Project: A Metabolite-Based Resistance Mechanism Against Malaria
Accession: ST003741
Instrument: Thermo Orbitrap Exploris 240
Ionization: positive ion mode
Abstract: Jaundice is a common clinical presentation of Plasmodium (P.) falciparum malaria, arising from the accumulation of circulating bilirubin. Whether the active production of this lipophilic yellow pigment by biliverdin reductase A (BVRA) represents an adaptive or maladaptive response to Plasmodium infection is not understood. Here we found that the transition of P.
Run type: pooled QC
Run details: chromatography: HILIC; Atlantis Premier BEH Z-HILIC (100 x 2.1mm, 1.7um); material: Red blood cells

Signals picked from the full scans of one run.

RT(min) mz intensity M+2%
15.85 888.411 4.4e5 -
15.85 850.281 4.3e5 -
15.85 857.268 4.3e5 -
15.85 893.412 4.0e5 -
15.85 759.602 4.0e5 -
15.85 892.233 4.0e5 -
15.85 846.996 3.4e5 -
15.85 172.133 3.1e5 -
15.85 839.332 3.1e5 -
15.85 887.113 3.0e5 -
15.85 893.702 3.0e5 -
15.85 838.386 2.9e5 -
15.85 813.110 2.9e5 -
15.85 170.117 2.8e5 -
15.85 794.103 2.8e5 -
15.85 839.890 2.6e5 -
15.85 888.586 2.5e5 -
15.85 805.634 2.5e5 -
15.85 858.115 2.4e5 -
15.85 849.446 2.3e5 -
15.85 98.968 2.3e5 -
15.85 887.821 2.3e5 -
15.85 795.471 2.3e5 -
15.85 669.078 2.2e5 -
15.85 721.574 2.1e5 -
15.85 98.961 2.0e5 -
15.85 892.587 1.8e5 -
15.85 98.988 1.6e5 -
15.85 802.523 1.6e5 -
15.85 98.955 1.5e5 -
15.85 651.114 1.5e5 -
15.85 849.163 1.5e5 -
15.85 613.191 1.3e5 -
15.87 843.498 6.3e5 -
15.87 796.105 6.2e5 -
15.87 889.940 5.7e5 -
15.87 844.385 5.6e5 -
15.87 340.080 4.9e5 -
15.87 893.469 4.8e5 -
15.87 842.610 4.7e5 -
15.87 890.117 4.0e5 -
15.87 228.195 3.8e5 -
15.87 721.478 3.7e5 -
15.87 891.353 3.7e5 -
15.87 896.407 3.2e5 -
15.87 896.466 3.1e5 -
15.87 846.719 3.1e5 -
15.87 813.162 2.9e5 -
15.87 840.832 2.9e5 -
15.87 796.577 2.8e5 -
15.87 758.602 2.6e5 -
15.87 893.587 2.5e5 -
15.87 188.128 2.2e5 -
15.87 896.348 2.1e5 -
15.87 98.974 2.0e5 -
15.87 887.056 1.6e5 -
15.88 842.389 5.8e5 -
15.88 759.301 5.8e5 -
15.88 841.834 5.4e5 -
15.88 795.999 3.7e5 -
15.88 887.350 3.5e5 -
15.88 721.430 3.5e5 -
15.88 802.471 3.5e5 -
15.88 844.832 3.3e5 -
15.88 893.878 3.2e5 -
15.88 795.420 3.1e5 -
15.88 799.736 2.9e5 -
15.88 758.051 2.9e5 -
15.88 759.702 2.8e5 -
15.88 886.468 2.7e5 -
15.88 836.273 2.2e5 -
15.88 895.642 2.1e5 -
15.88 858.060 2.0e5 -
15.88 837.054 1.8e5 -
15.90 889.881 6.4e5 -
15.90 799.475 6.1e5 -
15.90 891.763 5.4e5 -
15.90 892.997 4.9e5 -
15.90 857.469 4.6e5 -
15.90 838.831 4.5e5 -
15.90 799.632 4.3e5 -
15.90 840.221 4.1e5 -
15.90 888.999 3.6e5 -
15.90 890.293 3.2e5 -
15.90 843.999 3.1e5 -
15.90 844.163 2.7e5 -
15.90 756.500 2.7e5 -
15.90 886.409 2.6e5 -
15.90 887.938 2.4e5 -
15.90 835.554 1.8e5 -
15.90 798.734 1.6e5 -
15.90 885.744 1.4e5 -
15.91 802.259 4.4e5 -
15.91 723.288 3.0e5 -
15.91 813.320 2.5e5 -
15.91 756.950 1.8e5 -
15.91 876.454 1.3e5 -
15.93 893.353 5.4e5 -
15.93 896.701 4.1e5 -
15.93 794.578 3.5e5 -
15.93 837.885 3.5e5 -
15.93 723.240 3.4e5 -
15.93 798.631 3.2e5 -
15.93 889.527 3.2e5 -
15.93 839.441 3.0e5 -
15.93 805.741 2.6e5 -
15.93 760.098 2.5e5 -
15.93 805.477 2.4e5 -
15.93 886.525 2.3e5 -
15.93 837.331 2.2e5 -
15.93 93.501 1.6e5 -
15.94 840.666 5.9e5 -
15.94 891.410 5.3e5 -
15.94 887.291 4.2e5 -
15.94 858.281 3.9e5 -
15.94 891.704 3.7e5 -
15.94 858.226 3.7e5 -
15.94 844.053 3.2e5 -
15.94 887.232 3.2e5 -
15.94 892.293 3.0e5 -
15.94 850.504 3.0e5 -
15.94 839.942 2.3e5 -
15.94 839.832 2.2e5 -
15.96 857.368 4.6e5 -
15.96 838.108 4.6e5 -
15.96 802.312 4.0e5 -
15.96 858.338 3.7e5 -
15.96 850.559 2.9e5 -
15.96 846.607 2.8e5 -
15.96 688.502 1.9e5 -
15.96 801.365 1.5e5 -
15.96 100.112 1.1e5 -
15.98 846.886 4.7e5 -
15.98 802.365 4.1e5 -
15.98 838.721 3.6e5 -
15.98 798.999 2.7e5 -
15.98 839.888 2.4e5 -
15.98 798.789 1.9e5 -
15.98 755.100 1.5e5 -
15.98 847.275 1.4e5 -
15.99 896.760 4.0e5 -
15.99 891.588 3.1e5 -
15.99 843.219 2.4e5 -
15.99 845.885 1.5e5 -
16.01 721.192 6.1e5 -
16.01 837.441 2.4e5 -
16.01 838.554 2.2e5 -
16.02 797.631 1.7e5 -
16.02 836.162 1.6e5 -
16.04 844.385 5.5e5 -
16.04 838.053 4.9e5 -
16.04 799.892 4.5e5 -
16.04 794.946 3.0e5 -
16.04 888.821 2.7e5 -
16.04 723.479 1.9e5 -
16.04 845.940 1.7e5 -
16.04 758.101 1.7e5 -
16.04 757.800 1.6e5 -
16.04 802.629 1.4e5 -
16.05 797.527 5.1e5 -
16.05 838.886 5.0e5 -
16.05 840.887 5.0e5 -
16.05 893.116 4.7e5 -
16.05 759.201 4.2e5 -
16.05 797.737 3.3e5 -
16.05 756.600 3.0e5 -
16.05 813.216 2.9e5 -
16.05 721.526 2.6e5 -
16.05 850.169 2.6e5 -
16.05 843.107 2.5e5 -
16.05 845.829 2.4e5 -
16.05 891.470 2.4e5 -
16.05 857.167 2.3e5 -
16.05 794.209 2.2e5 -
16.05 837.830 1.9e5 -
16.05 755.250 1.7e5 -
16.05 796.630 1.3e5 -
16.07 798.262 5.1e5 -
16.07 894.113 4.9e5 -
16.07 893.994 4.3e5 -
16.07 850.224 4.0e5 -
16.07 779.608 3.9e5 -
16.07 723.383 3.6e5 -
16.07 756.400 3.5e5 -
16.07 887.466 2.8e5 -
16.07 794.157 2.5e5 -
16.07 802.154 2.5e5 -
16.07 793.839 2.4e5 -
16.07 794.472 2.4e5 -
16.07 839.222 2.3e5 -
16.07 842.999 2.3e5 -
16.07 795.210 2.3e5 -
16.07 885.350 2.1e5 -
16.07 894.526 1.9e5 -
16.07 428.036 1.8e5 -
16.07 756.650 1.5e5 -
16.07 723.574 1.4e5 -
16.08 799.104 4.8e5 -
16.08 838.775 4.7e5 -
16.08 757.001 4.7e5 -
